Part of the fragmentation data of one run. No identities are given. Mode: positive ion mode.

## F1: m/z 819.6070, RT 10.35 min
819.6041; 100
817.6036; 2
817.4997; 2
815.5670; 2
561.7064; 2
535.2733; 2
309.2835; 4
284.2700; 2
283.2602; 4
226.9561; 2
216.9257; 3
198.8641; 2

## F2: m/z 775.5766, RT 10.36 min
775.5766; 100
773.4533; 1
713.5034; 1
355.0706; 1
299.0623; 1
285.2692; 1
284.2738; 2
283.2708; 1

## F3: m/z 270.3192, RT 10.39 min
270.3196; 100
254.2484; 5
186.2250; 32

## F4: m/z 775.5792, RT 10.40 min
775.5773; 100
759.5222; 2
355.0760; 3
310.2938; 2
284.2747; 2
226.9556; 3
218.9231; 3
216.9256; 6

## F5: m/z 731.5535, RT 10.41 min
731.5499; 100
729.4340; 1
699.5154; 1
669.4305; 1
342.7747; 1
284.2711; 1
283.2711; 1

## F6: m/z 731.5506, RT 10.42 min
731.5515; 100
729.6251; 1
729.4323; 1
469.3045; 1
283.2654; 2
216.9294; 1

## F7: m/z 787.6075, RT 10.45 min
787.6037; 52
785.5980; 10
624.5667; 6
623.5609; 6
504.2857; 4
486.2719; 7
254.8221; 2
226.9569; 2
218.9219; 3
205.0469; 4
189.0542; 2
188.0426; 9
187.0404; 100
175.0398; 4
148.0052; 3

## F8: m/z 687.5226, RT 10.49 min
687.5251; 100
685.5888; 5
685.4034; 19
626.4059; 7
625.3930; 5
216.9224; 7
80.9504; 6

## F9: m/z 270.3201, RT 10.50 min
270.3201; 100
186.2259; 30
184.2090; 5
158.1989; 5
102.1293; 8
100.0792; 6

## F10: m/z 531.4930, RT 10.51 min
531.4922; 100
200.9491; 3
158.9658; 3
80.9501; 7

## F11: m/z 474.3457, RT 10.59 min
474.3477; 100
472.3397; 4
471.3283; 12
208.0438; 13
138.9097; 7
90.9768; 5
80.9500; 11

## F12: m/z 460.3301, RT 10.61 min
460.3303; 100
458.3672; 2
457.3246; 2
196.0431; 3
195.0364; 8
194.0299; 12
158.9664; 4
90.9783; 2
80.9510; 3

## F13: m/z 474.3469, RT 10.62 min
474.3460; 100
472.3620; 4
471.3354; 5
209.0516; 6
208.0473; 9

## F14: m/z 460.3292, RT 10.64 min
460.3285; 100
458.3362; 1
405.2654; 2
196.0436; 2
195.0396; 8
194.0296; 14
90.9798; 2

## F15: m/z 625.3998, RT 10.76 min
625.3994; 85
623.0385; 22
622.0359; 100
558.0258; 4
540.0139; 13
477.9959; 4
475.9992; 3
455.9951; 3
415.9761; 2
393.9752; 3

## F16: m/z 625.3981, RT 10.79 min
625.3979; 76
623.0367; 22
622.0349; 100
558.0212; 2
541.0172; 2
540.0131; 10
477.9920; 4
475.9963; 3

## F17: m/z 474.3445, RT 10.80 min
474.3456; 100
472.3425; 2
471.3325; 2
209.0524; 8
208.0457; 13
184.8959; 2
80.9505; 2

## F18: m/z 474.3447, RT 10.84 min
474.3455; 100
471.3368; 3
209.0511; 6
208.0458; 9

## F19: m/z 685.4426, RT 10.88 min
685.4424; 100
685.3016; 1

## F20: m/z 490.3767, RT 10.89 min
490.3767; 100
488.3178; 2
487.3699; 3
226.9524; 3
127.0397; 2

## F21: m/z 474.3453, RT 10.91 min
474.3451; 100
210.0433; 1
209.0530; 7
208.0458; 14

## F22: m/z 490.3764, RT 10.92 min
490.3776; 100
487.3617; 3
158.9670; 5
90.9789; 6

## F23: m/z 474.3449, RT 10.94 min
474.3457; 100
210.0543; 1
209.0525; 7
208.0460; 16

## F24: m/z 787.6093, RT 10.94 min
787.6080; 57
785.1965; 3
624.5616; 7
623.5618; 10
205.0483; 5
188.0434; 12
187.0398; 100
125.0847; 2
124.0872; 3

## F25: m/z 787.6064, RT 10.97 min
787.6051; 46
624.5629; 5
623.5601; 9
216.9255; 3
205.0522; 3
188.0447; 8
187.0393; 100
124.0892; 3

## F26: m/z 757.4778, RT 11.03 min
757.4766; 100
473.3334; 3
472.3295; 11
226.9547; 4
216.9252; 5
158.9693; 3

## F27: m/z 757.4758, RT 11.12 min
757.4742; 100
473.3348; 5
472.3307; 17
468.2972; 2
90.9773; 3

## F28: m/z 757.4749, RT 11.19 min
757.4756; 100
737.5844; 2
490.3356; 3
473.3294; 3
472.3264; 6
468.3080; 2
226.9541; 5
216.9231; 5
158.9668; 4

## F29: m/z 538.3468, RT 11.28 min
538.3479; 40
300.3134; 4
299.3094; 19
284.2909; 3
283.2863; 20
282.2833; 100
281.2983; 19

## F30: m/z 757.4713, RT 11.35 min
757.4750; 100
754.5822; 3
645.4600; 3
490.3429; 3
472.3257; 3
445.3379; 3
444.3395; 5
226.9518; 3
216.9220; 4

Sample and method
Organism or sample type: Homo sapiens
Acquired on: maXis
Study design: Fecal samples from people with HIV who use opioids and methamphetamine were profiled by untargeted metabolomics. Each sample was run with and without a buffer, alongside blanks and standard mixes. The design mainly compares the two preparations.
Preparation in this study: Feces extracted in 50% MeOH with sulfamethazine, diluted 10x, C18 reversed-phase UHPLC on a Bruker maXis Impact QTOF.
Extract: 50% methanol
Material: feces
Clinical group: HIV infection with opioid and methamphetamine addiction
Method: C18 RP-UHPLC, Bruker maXis Impact
Treatment: with buffer
Study: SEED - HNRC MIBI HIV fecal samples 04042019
